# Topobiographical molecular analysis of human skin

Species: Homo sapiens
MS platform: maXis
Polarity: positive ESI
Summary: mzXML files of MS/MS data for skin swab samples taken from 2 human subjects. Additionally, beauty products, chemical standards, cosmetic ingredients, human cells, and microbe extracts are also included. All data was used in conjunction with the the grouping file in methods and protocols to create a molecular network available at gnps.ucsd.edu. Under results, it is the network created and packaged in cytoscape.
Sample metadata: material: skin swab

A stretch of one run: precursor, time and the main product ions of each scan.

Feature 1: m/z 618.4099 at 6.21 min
438.356|100;
600.411|42;
439.360|42;
321.237|32;
601.422|18;
456.367|15;
138.091|13;
120.078|11;
322.247|10;
156.097|9;
409.359|9;
616.353|9;
261.112|7;
317.210|6;
437.210|6;
473.303|6;
602.422|6;
107.091|6;
337.107|6;
369.209|6;
139.097|6;
176.083|6;
335.126|6;
365.136|6;
457.364|6;
318.215|5;
416.250|5;
583.383|5;
103.054|5;
293.168|5;
420.346|5;
438.421|5;
446.757|5;
448.258|5;
462.261|5;
494.328|5

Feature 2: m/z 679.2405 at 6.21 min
365.135|100;
337.103|32;
366.138|26;
338.104|11;
335.121|6;
677.428|6;
367.142|5;
337.208|4;
109.100|4;
339.118|3;
105.034|3;
243.107|3;
641.439|3;
425.320|2;
599.457|2;
336.127|2;
227.129|2;
443.267|2;
455.347|2;
121.102|2;
137.130|2;
164.126|2

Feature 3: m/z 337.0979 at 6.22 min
335.123|100;
279.228|14;
319.291|12;
121.101|11;
217.161|11;
291.106|11;
207.074|11;
295.167|11;
322.225|11;
145.097|10;
245.232|10;
313.169|10;
117.067|9;
199.000|9;
304.107|9;
335.185|9;
128.987|9;
207.136|9;
257.224|9;
260.179|9;
105.065|8;
153.990|8;
263.160|8;
91.059|8;
151.070|8;
273.221|8;
295.197|8;
317.211|8;
334.338|8;
319.190|8;
335.223|6

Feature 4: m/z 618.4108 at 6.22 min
438.357|100;
600.408|27;
439.358|22;
337.105|18;
456.363|17;
601.407|12;
138.094|10;
457.366|10;
94.063|9;
321.239|9;
365.132|9;
420.342|9;
143.107|7;
125.095|6;
335.125|6;
440.362|6;
126.090|6;
567.408|6;
303.123|6;
300.302|5;
602.420|5;
616.322|5;
158.105|5;
210.135|5;
437.984|5;
205.121|4;
355.214|4;
134.092|4;
373.168|4;
586.422|4;
183.176|4;
294.286|4;
499.366|4;
537.337|4;
562.397|4;
110.090|4

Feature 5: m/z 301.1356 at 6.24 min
245.077|100;
263.231|53;
245.228|52;
151.107|47;
133.101|39;
135.115|27;
249.217|27;
132.115|24;
137.134|24;
186.153|24;
105.031|23;
197.045|23;
265.214|23;
285.282|23;
288.152|23;
179.143|22;
238.169|22;
282.062|22;
139.116|21;
223.199|21;
248.261|21;
256.183|21;
112.119|20;
113.062|20;
127.075|20;
155.105|20;
247.110|20;
264.236|20;
285.250|20;
141.088|19;
165.123|19;
175.061|19;
177.087|19;
246.082|19;
247.231|19;
259.256|19

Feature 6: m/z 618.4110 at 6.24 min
438.355|100;
600.411|35;
138.091|24;
439.358|24;
337.104|23;
456.366|18;
321.240|14;
338.109|13;
601.414|11;
126.091|9;
156.102|8;
457.368|8;
408.352|7;
93.067|6;
120.078|6;
301.138|6;
317.203|6;
618.418|5;
94.064|5;
310.275|5;
420.347|5;
425.347|4;
602.411|4;
341.193|4;
216.146|4;
409.345|4;
440.370|4;
616.368|4;
137.092|4;
260.131|4;
305.211|4;
339.111|4;
390.335|4;
438.267|4;
486.315|4;
145.102|3

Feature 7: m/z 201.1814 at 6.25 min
201.184|100;
103.074|38;
117.090|28;
104.077|19;
97.991|16;
145.122|15;
123.116|13;
182.158|11;
97.104|11;
109.101|10;
95.086|10;
97.065|10;
125.096|10;
131.106|9;
163.148|9;
159.132|8;
165.100|7;
102.065|6;
139.146|6;
158.961|6;
90.063|6;
110.105|6;
159.093|6;
164.151|6;
114.966|5;
128.954|5;
153.954|5;
156.094|5;
157.102|5;
159.961|5;
181.154|5;
183.166|5;
185.048|5;
189.051|5;
89.062|5;
132.107|5

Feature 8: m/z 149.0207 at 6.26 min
149.023|100;
121.030|18;
105.032|14;
93.032|4;
132.003|4;
125.943|3

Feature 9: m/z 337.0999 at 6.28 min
337.104|100;
251.075|11;
279.104|11;
257.231|8;
221.111|7;
242.066|6;
211.974|6;
203.037|6;
223.043|6;
307.138|5;
149.039|5;
316.147|5;
137.062|5;
181.102|5;
151.097|5;
211.159|5;
214.037|5;
237.185|5;
283.035|5;
335.183|5;
252.091|5;
288.110|5;
169.123|4;
247.106|4;
260.096|4;
207.088|4;
261.046|4;
276.256|4;
278.123|4;
279.048|4;
225.075|4;
229.123|4;
271.826|4;
278.083|4;
281.231|4;
315.067|4

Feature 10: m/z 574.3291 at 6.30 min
149.023|100;
279.159|45;
205.086|26;
301.139|10;
150.026|8;
541.336|7;
206.089|6;
280.160|6;
371.241|5;
227.128|5;
121.027|4;
397.223|3;
281.164|3;
125.094|2;
437.207|2

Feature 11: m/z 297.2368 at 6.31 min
279.232|100;
169.121|38;
251.235|36;
125.096|32;
257.248|30;
137.133|23;
280.235|22;
243.209|20;
95.087|19;
149.131|18;
109.100|18;
121.101|16;
277.213|16;
149.022|15;
135.116|15;
179.143|15;
239.238|15;
261.224|14;
155.142|14;
123.114|14;
163.108|13;
210.166|13;
281.046|12;
233.229|12;
149.100|11;
259.202|11;
297.238|11;
193.120|11;
153.126|10;
165.088|10;
177.166|10;
93.069|10;
209.154|10;
219.204|10;
177.090|9;
183.139|9

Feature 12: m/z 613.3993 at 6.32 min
319.222|100;
337.103|33;
297.236|31;
317.205|25;
320.226|20;
577.380|14;
298.249|12;
227.126|11;
408.284|11;
338.114|11;
439.254|10;
595.395|10;
209.130|9;
211.104|9;
221.131|9;
165.006|8;
299.142|8;
524.798|7;
95.089|7;
181.102|7;
283.172|7;
611.325|7;
120.078|7;
173.136|7;
247.139|7;
253.144|7;
261.042|7;
279.233|7;
583.379|7;
119.087|6;
133.083|6;
166.088|6;
205.119|6;
281.138|6;
336.188|6;
426.309|6
